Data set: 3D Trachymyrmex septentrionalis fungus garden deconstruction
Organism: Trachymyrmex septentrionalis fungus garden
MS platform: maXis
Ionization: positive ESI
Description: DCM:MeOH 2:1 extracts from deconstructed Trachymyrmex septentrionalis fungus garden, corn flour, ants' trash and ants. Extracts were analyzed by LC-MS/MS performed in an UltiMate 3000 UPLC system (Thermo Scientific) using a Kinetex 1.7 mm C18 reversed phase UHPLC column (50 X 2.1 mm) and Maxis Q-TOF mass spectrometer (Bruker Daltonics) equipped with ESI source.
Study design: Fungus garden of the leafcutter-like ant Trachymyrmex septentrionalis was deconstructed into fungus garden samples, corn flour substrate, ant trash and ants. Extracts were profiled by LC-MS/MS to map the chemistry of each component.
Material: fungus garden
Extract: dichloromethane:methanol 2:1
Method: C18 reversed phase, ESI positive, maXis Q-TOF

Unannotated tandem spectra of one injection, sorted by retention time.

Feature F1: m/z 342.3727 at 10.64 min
| m/z | rel. int. |
|---|---|
| 340.3922 | 100 |
| 272.2959 | 52 |
| 273.2961 | 12 |
| 254.2707 | 8 |
| 255.0946 | 4 |
| 255.2887 | 3 |
| 299.2650 | 3 |
| 282.3105 | 3 |
| 112.1140 | 3 |
| 139.9921 | 3 |
| 167.1451 | 3 |

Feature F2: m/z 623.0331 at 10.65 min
| m/z | rel. int. |
|---|---|
| 623.0349 | 100 |
| 540.0078 | 94 |
| 620.7060 | 79 |
| 300.3239 | 37 |
| 477.9891 | 36 |
| 558.0196 | 35 |
| 393.9738 | 28 |
| 475.9931 | 17 |
| 455.9892 | 17 |
| 331.9520 | 16 |
| 413.9809 | 15 |
| 541.0176 | 14 |
| 415.9747 | 13 |
| 289.9456 | 12 |

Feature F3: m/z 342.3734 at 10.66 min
| m/z | rel. int. |
|---|---|
| 340.3914 | 100 |
| 272.2946 | 44 |
| 273.2965 | 13 |
| 254.2762 | 11 |
| 272.2579 | 5 |
| 256.2994 | 5 |
| 311.3492 | 4 |
| 184.2084 | 4 |
| 198.2179 | 4 |
| 273.3243 | 3 |

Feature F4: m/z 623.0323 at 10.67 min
| m/z | rel. int. |
|---|---|
| 623.0302 | 100 |
| 540.0092 | 98 |
| 620.7059 | 98 |
| 477.9869 | 29 |
| 300.3283 | 28 |
| 393.9733 | 25 |
| 475.9911 | 25 |
| 558.0110 | 25 |
| 415.9780 | 22 |
| 541.0026 | 20 |
| 455.9918 | 17 |
| 353.9520 | 16 |
| 289.9409 | 15 |
| 282.3146 | 14 |

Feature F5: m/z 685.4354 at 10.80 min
| m/z | rel. int. |
|---|---|
| 685.4397 | 100 |
| 323.1395 | 22 |
| 683.5426 | 7 |
| 505.3473 | 7 |
| 109.1077 | 6 |
| 121.0639 | 5 |
| 173.1008 | 5 |
| 682.5632 | 5 |
| 263.1386 | 4 |
| 385.1741 | 4 |
| 205.0479 | 4 |
| 242.1631 | 4 |
| 319.2266 | 4 |
| 223.1457 | 4 |

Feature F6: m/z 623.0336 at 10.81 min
| m/z | rel. int. |
|---|---|
| 623.0344 | 100 |
| 620.7046 | 90 |
| 300.3227 | 40 |
| 540.0089 | 39 |
| 477.9958 | 21 |
| 300.2876 | 18 |
| 455.9875 | 14 |
| 558.0162 | 12 |
| 301.3289 | 11 |
| 393.9852 | 8 |
| 621.4068 | 7 |
| 282.2821 | 6 |
| 384.4147 | 6 |
| 373.9655 | 6 |

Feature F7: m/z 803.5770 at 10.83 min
| m/z | rel. int. |
|---|---|
| 735.5915 | 100 |
| 736.5891 | 56 |
| 737.6081 | 28 |
| 158.9166 | 6 |
| 738.5984 | 6 |
| 525.3383 | 5 |
| 203.0721 | 5 |
| 520.5211 | 5 |
| 800.6983 | 5 |
| 237.1169 | 5 |
| 799.5976 | 5 |
| 95.0770 | 5 |
| 179.1000 | 5 |
| 361.1957 | 5 |

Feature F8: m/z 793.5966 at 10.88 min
| m/z | rel. int. |
|---|---|
| 793.5906 | 100 |
| 513.3574 | 38 |
| 195.1014 | 22 |
| 514.3497 | 21 |
| 621.4832 | 14 |
| 599.5081 | 13 |
| 263.2356 | 8 |
| 219.1724 | 8 |
| 95.0875 | 7 |
| 492.3735 | 7 |
| 493.3875 | 7 |
| 491.3872 | 7 |
| 736.5339 | 6 |
| 184.0762 | 6 |

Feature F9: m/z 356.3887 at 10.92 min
| m/z | rel. int. |
|---|---|
| 354.4068 | 100 |
| 300.3232 | 42 |
| 310.3462 | 13 |
| 301.3267 | 8 |
| 282.3114 | 7 |
| 356.3840 | 6 |
| 268.2989 | 2 |
| 254.2866 | 2 |
| 311.3477 | 2 |
| 225.1044 | 1 |
| 114.1312 | 1 |
| 269.2944 | 1 |
| 240.2677 | 1 |
| 286.3011 | 1 |

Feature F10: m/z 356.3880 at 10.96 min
| m/z | rel. int. |
|---|---|
| 300.3256 | 100 |
| 354.4080 | 30 |
| 301.3296 | 20 |
| 282.3156 | 11 |
| 302.3328 | 2 |
| 310.3450 | 2 |
| 283.3203 | 2 |

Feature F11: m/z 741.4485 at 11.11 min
| m/z | rel. int. |
|---|---|
| 741.4437 | 100 |
| 461.2055 | 59 |
| 599.5039 | 31 |
| 462.2122 | 24 |
| 142.9515 | 22 |
| 600.5085 | 16 |
| 461.1497 | 12 |
| 184.0694 | 12 |
| 124.9406 | 11 |
| 463.2346 | 10 |
| 463.2048 | 9 |
| 251.1053 | 8 |
| 175.1565 | 8 |
| 164.0108 | 7 |

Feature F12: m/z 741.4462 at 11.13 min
| m/z | rel. int. |
|---|---|
| 741.4391 | 100 |
| 461.2010 | 74 |
| 599.5029 | 17 |
| 739.4204 | 17 |
| 462.2092 | 16 |
| 124.9395 | 11 |
| 600.5012 | 10 |
| 142.9483 | 10 |
| 109.1004 | 7 |
| 95.0911 | 7 |
| 463.2146 | 7 |
| 306.2767 | 6 |
| 639.5016 | 6 |
| 127.1060 | 6 |

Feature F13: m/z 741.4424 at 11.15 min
| m/z | rel. int. |
|---|---|
| 741.4526 | 100 |
| 461.2017 | 88 |
| 124.9349 | 24 |
| 462.2102 | 17 |
| 599.4969 | 13 |
| 175.1488 | 13 |
| 142.9525 | 10 |
| 738.5205 | 9 |
| 597.4601 | 9 |
| 739.3679 | 9 |
| 184.2232 | 8 |
| 739.4048 | 7 |
| 739.4810 | 7 |
| 640.4873 | 7 |

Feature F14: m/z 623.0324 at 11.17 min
| m/z | rel. int. |
|---|---|
| 540.0041 | 100 |
| 623.0308 | 93 |
| 620.7092 | 76 |
| 558.0192 | 46 |
| 393.9718 | 39 |
| 300.3271 | 36 |
| 477.9889 | 35 |
| 455.9826 | 30 |
| 413.9772 | 25 |
| 475.9907 | 20 |
| 290.9286 | 18 |
| 541.0081 | 16 |
| 287.9463 | 16 |
| 331.9542 | 12 |

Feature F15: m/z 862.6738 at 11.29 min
| m/z | rel. int. |
|---|---|
| 862.6768 | 100 |
| 107.0896 | 4 |
| 283.0160 | 4 |
| 317.2227 | 3 |
| 457.3914 | 2 |
| 430.2736 | 2 |
| 242.8619 | 2 |
| 269.1885 | 2 |
| 319.2585 | 2 |

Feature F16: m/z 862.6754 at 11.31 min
| m/z | rel. int. |
|---|---|
| 862.6749 | 100 |
| 284.0270 | 3 |
| 125.0916 | 3 |
| 124.0871 | 3 |
| 377.1915 | 3 |
| 245.1013 | 2 |
| 121.1018 | 2 |
| 581.0103 | 2 |
| 797.6594 | 2 |
| 847.3027 | 2 |

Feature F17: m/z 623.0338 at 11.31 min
| m/z | rel. int. |
|---|---|
| 623.0278 | 100 |
| 620.7051 | 99 |
| 540.0086 | 99 |
| 475.9892 | 48 |
| 558.0225 | 43 |
| 477.9884 | 32 |
| 300.3279 | 32 |
| 415.9748 | 31 |
| 413.9705 | 27 |
| 455.9752 | 25 |
| 393.9805 | 22 |
| 351.9541 | 19 |
| 331.9583 | 19 |
| 301.3286 | 17 |

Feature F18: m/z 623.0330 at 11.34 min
| m/z | rel. int. |
|---|---|
| 540.0091 | 100 |
| 623.0302 | 99 |
| 620.7045 | 85 |
| 477.9890 | 35 |
| 393.9684 | 28 |
| 300.3291 | 28 |
| 455.9828 | 21 |
| 541.0115 | 20 |
| 413.9798 | 20 |
| 475.9933 | 20 |
| 331.9579 | 20 |
| 558.0168 | 18 |
| 415.9677 | 16 |
| 395.9639 | 15 |

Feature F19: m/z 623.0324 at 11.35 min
| m/z | rel. int. |
|---|---|
| 540.0058 | 100 |
| 623.0303 | 84 |
| 620.7048 | 84 |
| 393.9781 | 51 |
| 477.9894 | 38 |
| 300.3235 | 37 |
| 558.0206 | 30 |
| 413.9700 | 19 |
| 541.0071 | 16 |
| 291.9391 | 16 |
| 300.2928 | 14 |
| 331.9423 | 14 |
| 415.9726 | 13 |
| 352.9422 | 12 |

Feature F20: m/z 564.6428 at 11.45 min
| m/z | rel. int. |
|---|---|
| 564.6432 | 100 |
| 310.3102 | 97 |
| 282.2791 | 84 |
| 299.3045 | 19 |
| 281.2943 | 15 |
| 311.3133 | 15 |
| 283.2825 | 15 |
| 309.3261 | 14 |
| 327.3365 | 13 |
| 328.3466 | 6 |
| 312.3185 | 2 |
| 300.3105 | 2 |
| 284.2920 | 2 |
| 284.3326 | 2 |

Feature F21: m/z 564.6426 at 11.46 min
| m/z | rel. int. |
|---|---|
| 564.6417 | 100 |
| 282.2788 | 69 |
| 310.3096 | 63 |
| 311.3137 | 15 |
| 283.2812 | 13 |
| 299.3033 | 12 |
| 327.3364 | 11 |
| 309.3249 | 11 |
| 281.2934 | 10 |
| 300.3086 | 3 |
| 328.3518 | 3 |
| 312.3647 | 2 |
| 284.3297 | 1 |
| 312.3115 | 1 |

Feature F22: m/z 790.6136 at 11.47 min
| m/z | rel. int. |
|---|---|
| 722.6275 | 100 |
| 184.0745 | 51 |
| 723.6281 | 48 |
| 420.2669 | 35 |
| 724.6392 | 9 |
| 114.1381 | 5 |
| 421.2775 | 5 |
| 301.2142 | 5 |
| 723.5489 | 4 |
| 787.6496 | 3 |
| 127.0882 | 3 |
| 205.0562 | 3 |
| 316.1327 | 3 |
| 178.0266 | 3 |

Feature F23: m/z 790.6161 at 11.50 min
| m/z | rel. int. |
|---|---|
| 722.6275 | 100 |
| 723.6360 | 53 |
| 184.0753 | 43 |
| 420.2680 | 20 |
| 724.6281 | 12 |
| 187.0370 | 8 |
| 421.2693 | 4 |
| 788.5967 | 4 |
| 722.5375 | 4 |
| 120.9873 | 4 |
| 199.1084 | 4 |
| 230.9850 | 4 |
| 787.5992 | 3 |
| 137.1395 | 3 |

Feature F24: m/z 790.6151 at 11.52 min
| m/z | rel. int. |
|---|---|
| 722.6263 | 100 |
| 723.6241 | 47 |
| 184.0738 | 37 |
| 420.2642 | 22 |
| 724.6329 | 16 |
| 421.2721 | 8 |
| 120.9880 | 5 |
| 725.6463 | 4 |
| 362.2513 | 4 |
| 112.0766 | 3 |
| 176.0232 | 3 |
| 305.1299 | 3 |
| 722.4702 | 3 |
| 787.6336 | 3 |

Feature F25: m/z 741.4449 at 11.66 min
| m/z | rel. int. |
|---|---|
| 741.4422 | 100 |
| 461.2028 | 64 |
| 599.4991 | 15 |
| 462.2068 | 12 |
| 124.9356 | 7 |
| 316.1304 | 6 |
| 307.2876 | 6 |
| 463.2060 | 6 |
| 172.0746 | 6 |
| 433.3510 | 5 |
| 181.0857 | 5 |
| 225.0390 | 5 |
| 437.1771 | 5 |
| 600.4855 | 5 |

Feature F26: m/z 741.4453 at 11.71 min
| m/z | rel. int. |
|---|---|
| 741.4474 | 100 |
| 461.2029 | 57 |
| 142.9459 | 24 |
| 462.2112 | 16 |
| 124.9375 | 10 |
| 463.2143 | 9 |
| 599.5328 | 6 |
| 175.1508 | 6 |
| 246.0827 | 5 |
| 257.1007 | 5 |
| 599.4886 | 5 |
| 739.4811 | 5 |
| 696.5281 | 5 |
| 479.2110 | 5 |

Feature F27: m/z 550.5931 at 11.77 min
| m/z | rel. int. |
|---|---|
| 550.5887 | 100 |
| 296.3360 | 39 |
| 268.2997 | 15 |
| 268.2677 | 12 |
| 548.5783 | 10 |
| 315.3084 | 9 |
| 548.6112 | 9 |
| 261.1866 | 8 |
| 284.2884 | 8 |
| 284.3277 | 8 |
| 212.2431 | 7 |
| 270.2823 | 7 |
| 282.2653 | 7 |
| 269.2943 | 7 |

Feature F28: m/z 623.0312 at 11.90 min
| m/z | rel. int. |
|---|---|
| 540.0112 | 100 |
| 623.0360 | 85 |
| 620.7090 | 74 |
| 300.3247 | 39 |
| 475.9846 | 35 |
| 393.9699 | 32 |
| 477.9830 | 29 |
| 455.9926 | 27 |
| 558.0170 | 25 |
| 541.0057 | 20 |
| 300.2942 | 20 |
| 415.9669 | 17 |
| 413.9787 | 16 |
| 353.9466 | 11 |

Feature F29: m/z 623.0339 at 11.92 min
| m/z | rel. int. |
|---|---|
| 540.0057 | 100 |
| 623.0278 | 91 |
| 620.7039 | 60 |
| 558.0144 | 40 |
| 477.9874 | 36 |
| 393.9720 | 32 |
| 300.3249 | 23 |
| 455.9878 | 19 |
| 351.9652 | 18 |
| 413.9756 | 18 |
| 457.9895 | 18 |
| 475.9934 | 17 |
| 478.9937 | 14 |
| 287.9500 | 13 |

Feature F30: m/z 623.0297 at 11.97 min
| m/z | rel. int. |
|---|---|
| 623.0309 | 100 |
| 540.0060 | 72 |
| 620.7042 | 49 |
| 300.3265 | 45 |
| 477.9904 | 44 |
| 393.9687 | 35 |
| 558.0113 | 25 |
| 541.0072 | 22 |
| 475.9890 | 21 |
| 455.9837 | 21 |
| 415.9630 | 14 |
| 331.9541 | 12 |
| 620.6245 | 12 |
| 457.9823 | 11 |

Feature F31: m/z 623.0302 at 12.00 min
| m/z | rel. int. |
|---|---|
| 540.0060 | 100 |
| 620.7073 | 83 |
| 623.0358 | 76 |
| 477.9931 | 39 |
| 300.3283 | 28 |
| 415.9716 | 27 |
| 558.0153 | 19 |
| 125.9942 | 18 |
| 455.9839 | 18 |
| 413.9689 | 17 |
| 331.9482 | 17 |
| 393.9757 | 15 |
| 391.9745 | 13 |
| 621.4257 | 11 |

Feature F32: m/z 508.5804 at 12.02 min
| m/z | rel. int. |
|---|---|
| 508.5773 | 100 |
| 356.3864 | 29 |
| 357.3901 | 5 |
| 338.3796 | 4 |
| 256.3011 | 3 |
| 284.3289 | 2 |
| 339.3793 | 2 |
| 300.3195 | 1 |
| 506.5649 | 1 |
| 340.3950 | 1 |
| 474.5092 | 1 |
| 413.8192 | 1 |
| 205.1524 | 1 |
| 340.3752 | 1 |

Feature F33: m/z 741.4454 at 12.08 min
| m/z | rel. int. |
|---|---|
| 461.2037 | 100 |
| 741.4474 | 72 |
| 599.5037 | 19 |
| 142.9493 | 15 |
| 462.2068 | 15 |
| 124.9381 | 13 |
| 600.5025 | 7 |
| 197.0856 | 4 |
| 739.4535 | 4 |
| 109.1015 | 4 |
| 337.2753 | 4 |
| 177.1666 | 3 |
| 135.1165 | 3 |
| 598.4963 | 3 |

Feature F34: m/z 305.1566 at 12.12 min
| m/z | rel. int. |
|---|---|
| 305.1568 | 100 |
| 280.1529 | 5 |
| 155.0464 | 4 |
| 232.1005 | 4 |
| 213.0128 | 4 |
| 176.0334 | 4 |

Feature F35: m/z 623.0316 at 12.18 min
| m/z | rel. int. |
|---|---|
| 540.0056 | 100 |
| 623.0330 | 86 |
| 477.9890 | 38 |
| 558.0193 | 29 |
| 620.7075 | 22 |
| 475.9949 | 22 |
| 393.9701 | 18 |
| 415.9765 | 17 |
| 455.9878 | 16 |
| 413.9751 | 14 |
| 541.0067 | 10 |
| 289.9428 | 9 |
| 351.9582 | 8 |
| 478.9863 | 7 |

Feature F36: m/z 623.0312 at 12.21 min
| m/z | rel. int. |
|---|---|
| 623.0340 | 100 |
| 540.0063 | 99 |
| 477.9894 | 33 |
| 455.9882 | 30 |
| 393.9739 | 28 |
| 558.0169 | 24 |
| 475.9924 | 19 |
| 620.7032 | 18 |
| 415.9722 | 17 |
| 413.9743 | 12 |
| 541.0086 | 10 |
| 351.9610 | 10 |
| 331.9575 | 9 |
| 289.9397 | 8 |

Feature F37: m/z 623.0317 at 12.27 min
| m/z | rel. int. |
|---|---|
| 623.0317 | 100 |
| 540.0062 | 80 |
| 558.0153 | 35 |
| 477.9893 | 32 |
| 393.9698 | 26 |
| 455.9872 | 21 |
| 475.9924 | 17 |
| 413.9772 | 13 |
| 541.0081 | 12 |
| 351.9568 | 11 |
| 415.9724 | 10 |
| 478.9828 | 7 |
| 291.9356 | 6 |
| 331.9504 | 6 |

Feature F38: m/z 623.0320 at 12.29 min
| m/z | rel. int. |
|---|---|
| 540.0051 | 100 |
| 623.0309 | 90 |
| 477.9887 | 51 |
| 558.0153 | 33 |
| 475.9936 | 27 |
| 393.9710 | 24 |
| 455.9844 | 21 |
| 413.9768 | 20 |
| 415.9732 | 18 |
| 331.9542 | 17 |
| 351.9603 | 13 |
| 541.0035 | 11 |
| 329.9591 | 9 |
| 226.9496 | 9 |

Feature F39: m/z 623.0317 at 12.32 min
| m/z | rel. int. |
|---|---|
| 623.0320 | 100 |
| 540.0073 | 94 |
| 477.9882 | 37 |
| 558.0165 | 33 |
| 455.9861 | 22 |
| 475.9925 | 21 |
| 415.9715 | 20 |
| 393.9727 | 18 |
| 413.9754 | 15 |
| 331.9552 | 14 |
| 541.0046 | 12 |
| 351.9606 | 10 |
| 289.9416 | 9 |
| 457.9851 | 6 |

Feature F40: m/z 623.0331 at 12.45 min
| m/z | rel. int. |
|---|---|
| 623.0297 | 100 |
| 540.0043 | 96 |
| 477.9882 | 36 |
| 558.0150 | 29 |
| 393.9683 | 22 |
| 475.9913 | 20 |
| 455.9836 | 18 |
| 413.9733 | 13 |
| 415.9705 | 12 |
| 541.0072 | 10 |
| 331.9513 | 10 |
| 351.9568 | 9 |
| 289.9418 | 6 |
| 457.9814 | 6 |

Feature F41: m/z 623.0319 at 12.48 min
| m/z | rel. int. |
|---|---|
| 623.0326 | 100 |
| 540.0060 | 93 |
| 477.9899 | 35 |
| 558.0164 | 31 |
| 475.9931 | 23 |
| 393.9705 | 19 |
| 455.9882 | 15 |
| 415.9719 | 14 |
| 413.9769 | 12 |
| 331.9526 | 12 |
| 541.0070 | 12 |
| 351.9603 | 8 |
| 457.9836 | 5 |
| 289.9432 | 4 |

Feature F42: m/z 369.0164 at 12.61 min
| m/z | rel. int. |
|---|---|
| 202.1052 | 100 |
| 124.0885 | 85 |
| 155.0023 | 62 |
| 156.9975 | 61 |
| 228.9666 | 60 |
| 250.9396 | 51 |
| 309.9886 | 44 |
| 179.9725 | 41 |
| 275.8405 | 41 |
| 300.9925 | 39 |
| 165.0046 | 35 |
| 332.9456 | 34 |
| 130.0894 | 34 |
| 291.9422 | 31 |

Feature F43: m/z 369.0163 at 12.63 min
| m/z | rel. int. |
|---|---|
| 124.0894 | 100 |
| 247.9357 | 94 |
| 202.1079 | 85 |
| 156.9987 | 46 |
| 250.9374 | 46 |
| 310.9789 | 46 |
| 357.2236 | 40 |
| 231.1454 | 38 |
| 151.9355 | 37 |
| 322.7239 | 36 |
| 147.9566 | 35 |
| 307.9876 | 34 |
| 247.9963 | 33 |
| 286.9930 | 33 |

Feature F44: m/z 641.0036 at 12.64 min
| m/z | rel. int. |
|---|---|
| 602.0208 | 100 |
| 622.0294 | 27 |
| 603.0228 | 21 |
| 582.0074 | 17 |
| 571.3203 | 12 |
| 496.8460 | 12 |
| 518.1691 | 11 |
| 555.6993 | 9 |
| 493.7566 | 9 |
| 471.1876 | 9 |
| 420.9000 | 9 |
| 359.7548 | 8 |
| 395.8454 | 8 |
| 508.7333 | 8 |

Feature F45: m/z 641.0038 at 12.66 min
| m/z | rel. int. |
|---|---|
| 602.0247 | 100 |
| 603.0259 | 19 |
| 622.0194 | 17 |
| 582.0055 | 11 |
| 540.0048 | 9 |
| 232.9920 | 7 |
| 318.9661 | 7 |
| 623.0270 | 7 |
| 393.9619 | 7 |
| 478.9518 | 6 |
| 311.9310 | 6 |
| 584.0294 | 6 |
| 207.1273 | 6 |
| 616.2745 | 6 |

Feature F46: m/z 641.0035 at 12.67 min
| m/z | rel. int. |
|---|---|
| 602.0233 | 100 |
| 603.0270 | 18 |
| 622.0477 | 12 |
| 582.0203 | 11 |
| 540.0141 | 7 |
| 518.0090 | 6 |
| 477.9991 | 5 |
| 589.1138 | 5 |
| 455.9777 | 5 |
| 502.7280 | 5 |
| 538.9247 | 4 |
| 555.7903 | 4 |
| 193.9697 | 4 |
| 167.9568 | 4 |

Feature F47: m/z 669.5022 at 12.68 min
| m/z | rel. int. |
|---|---|
| 622.0280 | 100 |
| 602.0224 | 52 |
| 623.0366 | 37 |
| 540.0039 | 12 |
| 624.0380 | 9 |
| 603.0172 | 9 |
| 641.0062 | 7 |
| 520.0195 | 7 |
| 582.0057 | 6 |
| 478.0013 | 6 |
| 649.4922 | 6 |
| 250.9570 | 5 |
| 641.4892 | 5 |
| 620.1408 | 5 |

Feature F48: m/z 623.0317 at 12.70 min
| m/z | rel. int. |
|---|---|
| 540.0061 | 100 |
| 623.0320 | 96 |
| 477.9898 | 38 |
| 558.0170 | 35 |
| 393.9716 | 24 |
| 475.9935 | 21 |
| 455.9870 | 20 |
| 413.9759 | 17 |
| 415.9729 | 15 |
| 541.0070 | 12 |
| 331.9543 | 11 |
| 351.9603 | 8 |
| 289.9428 | 7 |
| 457.9825 | 6 |

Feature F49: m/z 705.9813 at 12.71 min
| m/z | rel. int. |
|---|---|
| 644.0114 | 100 |
| 705.9764 | 54 |
| 602.0197 | 42 |
| 645.0124 | 18 |
| 622.0235 | 17 |
| 622.0662 | 14 |
| 635.9125 | 12 |
| 603.0244 | 10 |
| 268.9489 | 10 |
| 577.5830 | 9 |
| 582.0214 | 9 |
| 290.9839 | 8 |
| 686.0028 | 8 |
| 618.8754 | 8 |

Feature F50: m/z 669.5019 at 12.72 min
| m/z | rel. int. |
|---|---|
| 622.0321 | 100 |
| 602.0229 | 22 |
| 623.0327 | 18 |
| 540.0056 | 17 |
| 641.0204 | 6 |
| 648.9826 | 6 |
| 603.0231 | 6 |
| 624.0294 | 5 |
| 582.0102 | 4 |
| 523.6973 | 3 |
| 573.3498 | 3 |
| 584.2061 | 3 |
| 617.9951 | 3 |
| 605.6461 | 3 |

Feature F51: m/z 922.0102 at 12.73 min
| m/z | rel. int. |
|---|---|
| 922.0172 | 100 |
| 622.0297 | 26 |
| 789.9827 | 6 |
| 579.5046 | 5 |
| 705.9906 | 5 |
| 519.9857 | 4 |
| 612.1346 | 4 |
| 629.6771 | 4 |
| 633.5242 | 4 |
| 821.8563 | 4 |
| 592.8925 | 4 |
| 420.2785 | 4 |
| 472.9523 | 4 |
| 606.1335 | 4 |

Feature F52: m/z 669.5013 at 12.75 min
| m/z | rel. int. |
|---|---|
| 622.0312 | 100 |
| 602.0257 | 24 |
| 623.0291 | 16 |
| 540.0062 | 12 |
| 641.0245 | 9 |
| 582.0222 | 4 |
| 477.9822 | 4 |
| 624.0359 | 4 |
| 603.0283 | 4 |
| 540.9955 | 3 |
| 441.8445 | 3 |
| 272.9412 | 3 |
| 480.6832 | 3 |
| 484.6988 | 3 |

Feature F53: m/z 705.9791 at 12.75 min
| m/z | rel. int. |
|---|---|
| 644.0074 | 100 |
| 705.9869 | 51 |
| 602.0192 | 39 |
| 622.0280 | 31 |
| 645.0170 | 11 |
| 518.0140 | 11 |
| 540.0268 | 8 |
| 556.6714 | 8 |
| 603.0224 | 7 |
| 455.5116 | 7 |
| 363.0032 | 6 |
| 379.1068 | 6 |
| 582.0359 | 6 |
| 667.9747 | 6 |

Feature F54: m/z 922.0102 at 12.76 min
| m/z | rel. int. |
|---|---|
| 922.0106 | 100 |
| 622.0231 | 16 |
| 475.9974 | 7 |
| 679.9815 | 4 |
| 335.1690 | 4 |
| 790.0010 | 4 |
| 441.1273 | 4 |
| 457.0887 | 4 |
| 267.9833 | 4 |
| 138.0623 | 4 |
| 461.8062 | 4 |
| 769.2395 | 4 |
| 298.9000 | 3 |

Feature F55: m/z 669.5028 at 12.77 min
| m/z | rel. int. |
|---|---|
| 622.0336 | 100 |
| 602.0255 | 49 |
| 623.0243 | 11 |
| 540.0125 | 11 |
| 603.0294 | 10 |
| 641.0009 | 9 |
| 582.0317 | 8 |
| 642.5179 | 5 |
| 648.9927 | 5 |
| 638.9847 | 4 |
| 496.7954 | 4 |
| 388.7427 | 4 |
| 316.9843 | 4 |
| 621.9545 | 4 |

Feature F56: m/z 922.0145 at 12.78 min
| m/z | rel. int. |
|---|---|
| 922.0030 | 100 |
| 622.0353 | 26 |
| 644.0062 | 9 |
| 789.9672 | 9 |
| 204.0183 | 8 |
| 623.0454 | 7 |
| 288.8814 | 7 |
| 735.0483 | 7 |
| 600.8659 | 7 |
| 617.8655 | 7 |
| 677.9688 | 7 |
| 830.7255 | 6 |
| 602.0402 | 6 |
| 624.3290 | 6 |

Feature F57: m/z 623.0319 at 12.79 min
| m/z | rel. int. |
|---|---|
| 540.0064 | 100 |
| 623.0316 | 98 |
| 477.9889 | 39 |
| 558.0176 | 36 |
| 393.9701 | 25 |
| 475.9925 | 22 |
| 455.9858 | 21 |
| 413.9774 | 15 |
| 415.9716 | 14 |
| 331.9539 | 13 |
| 541.0095 | 11 |
| 351.9586 | 9 |
| 457.9818 | 7 |
| 289.9427 | 6 |

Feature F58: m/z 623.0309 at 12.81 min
| m/z | rel. int. |
|---|---|
| 623.0311 | 100 |
| 540.0051 | 98 |
| 477.9883 | 39 |
| 558.0161 | 33 |
| 393.9695 | 22 |
| 475.9924 | 21 |
| 455.9870 | 21 |
| 413.9753 | 14 |
| 415.9726 | 13 |
| 541.0084 | 12 |
| 331.9540 | 11 |
| 351.9585 | 9 |
| 289.9418 | 6 |
| 457.9826 | 6 |

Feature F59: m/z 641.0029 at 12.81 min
| m/z | rel. int. |
|---|---|
| 602.0236 | 100 |
| 603.0309 | 14 |
| 641.0015 | 14 |
| 518.0082 | 6 |
| 622.0249 | 6 |
| 562.0193 | 5 |
| 604.0168 | 4 |
| 637.9594 | 4 |
| 582.0105 | 4 |
| 540.0110 | 4 |
| 520.0081 | 4 |
| 250.9403 | 3 |
| 542.0075 | 3 |
| 583.0304 | 3 |

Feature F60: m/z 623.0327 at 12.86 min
| m/z | rel. int. |
|---|---|
| 540.0059 | 100 |
| 623.0318 | 98 |
| 477.9892 | 35 |
| 558.0158 | 32 |
| 475.9934 | 22 |
| 393.9699 | 20 |
| 455.9869 | 18 |
| 413.9758 | 14 |
| 541.0080 | 13 |
| 331.9538 | 12 |
| 415.9712 | 12 |
| 351.9602 | 7 |
| 289.9424 | 6 |
| 457.9833 | 6 |

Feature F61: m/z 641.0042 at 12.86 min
| m/z | rel. int. |
|---|---|
| 602.0215 | 100 |
| 641.0096 | 16 |
| 603.0220 | 10 |
| 582.0200 | 8 |
| 604.0294 | 6 |
| 540.0079 | 4 |
| 538.0150 | 4 |
| 248.9844 | 3 |
| 623.0303 | 3 |
| 622.0190 | 3 |
| 583.0206 | 3 |
| 637.9762 | 3 |
| 619.9614 | 3 |
| 437.9775 | 3 |

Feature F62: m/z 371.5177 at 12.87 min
| m/z | rel. int. |
|---|---|
| 247.9310 | 100 |
| 271.9308 | 74 |
| 155.0030 | 51 |
| 229.9198 | 48 |
| 309.9448 | 47 |
| 311.9485 | 39 |
| 125.9948 | 37 |
| 243.9330 | 36 |
| 270.9772 | 35 |
| 254.9300 | 35 |
| 157.0041 | 33 |
| 313.9490 | 31 |
| 290.9770 | 29 |
| 331.9565 | 29 |

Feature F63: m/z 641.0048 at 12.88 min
| m/z | rel. int. |
|---|---|
| 602.0226 | 100 |
| 641.0107 | 14 |
| 603.0280 | 11 |
| 518.0042 | 6 |
| 582.0145 | 6 |
| 622.0333 | 5 |
| 540.0073 | 4 |
| 604.0422 | 4 |
| 537.9941 | 3 |
| 562.0132 | 3 |
| 393.9781 | 2 |
| 637.9784 | 2 |
| 617.9705 | 2 |
| 476.0001 | 2 |

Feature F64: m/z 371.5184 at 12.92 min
| m/z | rel. int. |
|---|---|
| 313.9431 | 100 |
| 271.9337 | 99 |
| 157.0023 | 90 |
| 270.9745 | 81 |
| 247.9316 | 76 |
| 297.9881 | 74 |
| 212.9840 | 73 |
| 309.9476 | 70 |
| 227.9690 | 65 |
| 243.9357 | 59 |
| 331.9482 | 57 |
| 327.9976 | 55 |
| 336.9445 | 53 |
| 355.9476 | 53 |

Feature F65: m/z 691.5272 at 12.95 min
| m/z | rel. int. |
|---|---|
| 602.0245 | 100 |
| 540.0026 | 61 |
| 648.9896 | 38 |
| 622.0374 | 20 |
| 541.0096 | 18 |
| 603.0307 | 15 |
| 650.4812 | 15 |
| 519.9976 | 14 |
| 649.9868 | 14 |
| 582.0152 | 13 |
| 650.9847 | 13 |
| 638.9893 | 10 |
| 649.4917 | 9 |
| 605.0457 | 7 |

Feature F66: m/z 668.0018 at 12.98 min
| m/z | rel. int. |
|---|---|
| 622.0350 | 100 |
| 602.0261 | 30 |
| 623.0421 | 22 |
| 540.0381 | 11 |
| 540.0012 | 7 |
| 624.0209 | 6 |
| 651.0079 | 6 |
| 288.9161 | 6 |
| 648.9871 | 5 |
| 570.8086 | 5 |
| 666.0737 | 5 |
| 491.8872 | 4 |
| 559.9390 | 4 |
| 250.9178 | 4 |

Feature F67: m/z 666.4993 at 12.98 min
| m/z | rel. int. |
|---|---|
| 622.0319 | 100 |
| 623.0244 | 21 |
| 602.0185 | 13 |
| 540.0009 | 10 |
| 519.9951 | 7 |
| 582.0176 | 6 |
| 477.9948 | 5 |
| 496.0076 | 5 |
| 475.9840 | 5 |
| 621.7444 | 4 |
| 395.9736 | 4 |
| 415.9579 | 4 |
| 621.9544 | 4 |
| 495.2749 | 4 |

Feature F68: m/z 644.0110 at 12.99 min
| m/z | rel. int. |
|---|---|
| 602.0246 | 100 |
| 644.0120 | 50 |
| 455.9889 | 17 |
| 582.0171 | 12 |
| 603.0319 | 12 |
| 617.9648 | 10 |
| 637.9938 | 9 |
| 639.9789 | 9 |
| 518.0134 | 8 |
| 373.9597 | 7 |
| 618.9719 | 6 |
| 540.0132 | 6 |
| 309.9545 | 6 |
| 393.9834 | 5 |

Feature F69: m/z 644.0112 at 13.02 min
| m/z | rel. int. |
|---|---|
| 602.0172 | 100 |
| 644.0079 | 81 |
| 603.0257 | 16 |
| 518.0075 | 13 |
| 639.9731 | 12 |
| 582.0229 | 10 |
| 637.9685 | 8 |
| 457.9785 | 7 |
| 604.0306 | 7 |
| 396.9460 | 6 |
| 540.0013 | 6 |
| 394.9650 | 6 |
| 453.9965 | 6 |
| 617.9735 | 5 |

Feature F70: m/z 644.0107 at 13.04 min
| m/z | rel. int. |
|---|---|
| 644.0114 | 100 |
| 602.0256 | 77 |
| 582.0170 | 18 |
| 637.9788 | 13 |
| 517.9939 | 11 |
| 603.0306 | 8 |
| 622.0422 | 8 |
| 617.9655 | 7 |
| 455.9807 | 7 |
| 639.9598 | 6 |
| 542.0085 | 6 |
| 640.0043 | 5 |
| 168.9509 | 5 |
| 521.9932 | 5 |

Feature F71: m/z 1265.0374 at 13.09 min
| m/z | rel. int. |
|---|---|
| 644.0123 | 100 |
| 645.0095 | 21 |
| 622.0335 | 18 |
| 307.1846 | 7 |
| 708.9260 | 7 |
| 885.1196 | 6 |
| 1164.7933 | 6 |
| 348.2793 | 5 |
| 610.8416 | 5 |
| 643.9337 | 5 |
| 771.4458 | 5 |

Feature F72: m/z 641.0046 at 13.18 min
| m/z | rel. int. |
|---|---|
| 602.0250 | 100 |
| 603.0276 | 8 |
| 641.0010 | 8 |
| 517.9973 | 3 |
| 227.9193 | 3 |
| 190.9764 | 3 |
| 457.9713 | 3 |
| 540.0106 | 3 |
| 562.0167 | 3 |
| 582.0226 | 3 |
| 550.2217 | 2 |
| 602.7362 | 2 |
| 293.0042 | 2 |
| 560.9980 | 2 |

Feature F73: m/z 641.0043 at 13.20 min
| m/z | rel. int. |
|---|---|
| 602.0225 | 100 |
| 603.0184 | 16 |
| 518.0029 | 8 |
| 540.0193 | 7 |
| 582.0251 | 7 |
| 455.9940 | 6 |
| 637.9764 | 6 |
| 393.9802 | 5 |
| 337.0699 | 4 |
| 619.9776 | 4 |
| 562.0015 | 3 |
| 318.9970 | 3 |
| 537.9932 | 3 |
| 330.9987 | 3 |

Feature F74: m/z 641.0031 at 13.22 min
| m/z | rel. int. |
|---|---|
| 602.0233 | 100 |
| 603.0289 | 12 |
| 540.0041 | 9 |
| 538.0119 | 7 |
| 604.0330 | 6 |
| 541.9936 | 6 |
| 518.0046 | 5 |
| 582.0236 | 5 |
| 373.9643 | 5 |
| 310.9968 | 4 |
| 637.9724 | 4 |
| 558.1023 | 4 |
| 327.0020 | 3 |
| 384.2226 | 3 |

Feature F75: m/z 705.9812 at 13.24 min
| m/z | rel. int. |
|---|---|
| 644.0121 | 100 |
| 705.9800 | 46 |
| 602.0267 | 43 |
| 645.0283 | 12 |
| 603.0284 | 10 |
| 582.0031 | 10 |
| 703.9869 | 9 |
| 677.9950 | 7 |
| 622.0317 | 6 |
| 374.0114 | 6 |
| 416.9807 | 5 |
| 697.9955 | 5 |
| 325.0457 | 4 |
| 216.8969 | 4 |

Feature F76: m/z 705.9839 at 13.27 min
| m/z | rel. int. |
|---|---|
| 644.0108 | 100 |
| 705.9824 | 43 |
| 602.0272 | 39 |
| 603.0294 | 14 |
| 645.0140 | 13 |
| 622.0333 | 11 |
| 517.9980 | 6 |
| 320.1490 | 6 |
| 685.9756 | 5 |
| 644.0768 | 5 |
| 582.0106 | 5 |
| 604.0400 | 5 |
| 559.9739 | 5 |
| 391.9716 | 4 |

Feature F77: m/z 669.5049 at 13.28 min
| m/z | rel. int. |
|---|---|
| 622.0264 | 100 |
| 602.0206 | 33 |
| 623.0273 | 31 |
| 539.9942 | 21 |
| 640.9938 | 12 |
| 624.0504 | 9 |
| 558.0057 | 8 |
| 413.9825 | 8 |
| 649.4847 | 7 |
| 519.9958 | 7 |
| 576.1349 | 6 |
| 155.0192 | 6 |
| 311.9476 | 6 |
| 195.1113 | 6 |

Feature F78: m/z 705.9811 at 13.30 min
| m/z | rel. int. |
|---|---|
| 644.0092 | 100 |
| 705.9840 | 58 |
| 602.0184 | 40 |
| 645.0205 | 15 |
| 623.0185 | 9 |
| 582.0234 | 8 |
| 540.0009 | 8 |
| 685.9877 | 8 |
| 603.0276 | 7 |
| 183.9557 | 6 |
| 538.0025 | 6 |
| 622.0900 | 5 |
| 199.9949 | 5 |
| 666.0092 | 5 |

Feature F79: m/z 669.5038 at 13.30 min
| m/z | rel. int. |
|---|---|
| 622.0303 | 100 |
| 602.0250 | 29 |
| 623.0190 | 21 |
| 539.9974 | 11 |
| 641.0319 | 8 |
| 582.0059 | 8 |
| 640.9924 | 7 |
| 602.6326 | 6 |
| 640.0268 | 6 |
| 621.7459 | 5 |
| 544.1516 | 5 |
| 624.0273 | 5 |
| 655.5127 | 4 |
| 649.5303 | 4 |

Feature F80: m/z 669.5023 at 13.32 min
| m/z | rel. int. |
|---|---|
| 622.0289 | 100 |
| 602.0179 | 21 |
| 623.0198 | 13 |
| 641.0080 | 12 |
| 539.9990 | 7 |
| 477.9796 | 5 |
| 221.0350 | 4 |
| 608.0224 | 4 |
| 512.1275 | 4 |
| 601.9594 | 4 |
| 603.0297 | 4 |
| 608.9787 | 3 |

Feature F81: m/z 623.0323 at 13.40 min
| m/z | rel. int. |
|---|---|
| 540.0071 | 100 |
| 623.0327 | 91 |
| 477.9895 | 41 |
| 558.0184 | 33 |
| 393.9702 | 23 |
| 475.9943 | 20 |
| 455.9874 | 19 |
| 413.9766 | 15 |
| 415.9733 | 14 |
| 541.0090 | 14 |
| 331.9536 | 12 |
| 351.9606 | 8 |
| 457.9842 | 7 |
| 289.9432 | 6 |

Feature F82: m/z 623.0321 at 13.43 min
| m/z | rel. int. |
|---|---|
| 540.0024 | 100 |
| 623.0281 | 97 |
| 477.9865 | 37 |
| 558.0133 | 32 |
| 393.9681 | 25 |
| 475.9910 | 22 |
| 455.9843 | 22 |
| 413.9750 | 14 |
| 415.9697 | 14 |
| 541.0078 | 12 |
| 331.9526 | 10 |
| 351.9579 | 9 |
| 289.9416 | 6 |
| 457.9807 | 6 |

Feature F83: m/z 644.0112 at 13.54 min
| m/z | rel. int. |
|---|---|
| 644.0093 | 100 |
| 602.0250 | 55 |
| 540.0090 | 11 |
| 603.0126 | 11 |
| 518.0095 | 10 |
| 582.0155 | 9 |
| 637.9932 | 9 |
| 542.0013 | 9 |
| 562.0184 | 8 |
| 617.9682 | 7 |
| 266.9231 | 7 |
| 600.9498 | 6 |
| 269.9889 | 6 |
| 616.0262 | 6 |

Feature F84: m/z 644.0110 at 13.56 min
| m/z | rel. int. |
|---|---|
| 644.0115 | 100 |
| 602.0264 | 73 |
| 582.0109 | 13 |
| 603.0292 | 13 |
| 639.9653 | 11 |
| 518.0067 | 11 |
| 539.9767 | 8 |
| 459.9680 | 6 |
| 637.9697 | 6 |
| 562.0224 | 6 |
| 224.9813 | 6 |
| 583.0344 | 5 |
| 604.0296 | 5 |
| 312.9934 | 5 |

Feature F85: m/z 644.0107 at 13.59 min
| m/z | rel. int. |
|---|---|
| 602.0229 | 100 |
| 644.0127 | 98 |
| 603.0245 | 20 |
| 582.0194 | 17 |
| 455.9805 | 13 |
| 371.9698 | 10 |
| 518.0225 | 10 |
| 637.9777 | 9 |
| 309.9528 | 9 |
| 168.0041 | 8 |
| 457.0014 | 8 |
| 542.0005 | 8 |
| 271.9660 | 8 |
| 562.0060 | 8 |

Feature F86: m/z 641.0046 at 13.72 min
| m/z | rel. int. |
|---|---|
| 602.0221 | 100 |
| 603.0268 | 22 |
| 640.9987 | 11 |
| 542.0115 | 7 |
| 517.9978 | 5 |
| 540.0096 | 5 |
| 619.9713 | 5 |
| 188.9661 | 5 |
| 601.8984 | 5 |
| 604.0251 | 5 |
| 540.9796 | 5 |
| 582.0392 | 4 |
| 602.9645 | 4 |
| 539.9023 | 4 |

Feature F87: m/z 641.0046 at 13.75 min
| m/z | rel. int. |
|---|---|
| 602.0242 | 100 |
| 641.0028 | 15 |
| 603.0284 | 14 |
| 540.0140 | 7 |
| 582.0068 | 7 |
| 622.0306 | 3 |
| 562.0125 | 3 |
| 188.0136 | 3 |
| 435.9909 | 3 |
| 455.9897 | 3 |
| 521.9888 | 3 |
| 300.9816 | 3 |
| 601.9236 | 3 |
| 542.0021 | 2 |

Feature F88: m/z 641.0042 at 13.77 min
| m/z | rel. int. |
|---|---|
| 602.0259 | 100 |
| 641.0023 | 25 |
| 603.0204 | 19 |
| 582.0141 | 11 |
| 455.9894 | 10 |
| 604.0361 | 8 |
| 541.0051 | 7 |
| 540.0155 | 7 |
| 538.0125 | 6 |
| 331.0010 | 6 |
| 476.0022 | 5 |
| 622.0365 | 5 |
| 264.9347 | 4 |
| 205.9912 | 4 |

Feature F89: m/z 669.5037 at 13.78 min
| m/z | rel. int. |
|---|---|
| 622.0292 | 100 |
| 602.0267 | 31 |
| 539.9994 | 24 |
| 623.0273 | 24 |
| 477.9867 | 11 |
| 395.9702 | 8 |
| 624.0557 | 7 |
| 520.0068 | 7 |
| 382.9948 | 7 |
| 455.9805 | 7 |
| 338.9962 | 6 |
| 123.0082 | 6 |
| 285.0802 | 6 |
| 353.9599 | 6 |

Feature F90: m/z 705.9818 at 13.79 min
| m/z | rel. int. |
|---|---|
| 644.0106 | 100 |
| 602.0237 | 73 |
| 705.9819 | 52 |
| 645.0132 | 21 |
| 582.0153 | 18 |
| 622.0486 | 15 |
| 603.0477 | 14 |
| 601.9558 | 11 |
| 685.9872 | 10 |
| 373.1135 | 7 |
| 457.0047 | 7 |
| 157.0140 | 6 |
| 518.0104 | 6 |
| 229.9832 | 6 |

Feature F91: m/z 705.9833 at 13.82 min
| m/z | rel. int. |
|---|---|
| 644.0099 | 100 |
| 602.0238 | 42 |
| 582.0195 | 13 |
| 622.0292 | 12 |
| 685.9749 | 9 |
| 603.0256 | 8 |
| 601.9689 | 8 |
| 645.0150 | 8 |
| 677.9689 | 5 |
| 587.9763 | 5 |
| 450.7256 | 5 |
| 643.9401 | 4 |
| 637.9848 | 4 |
| 391.9793 | 4 |
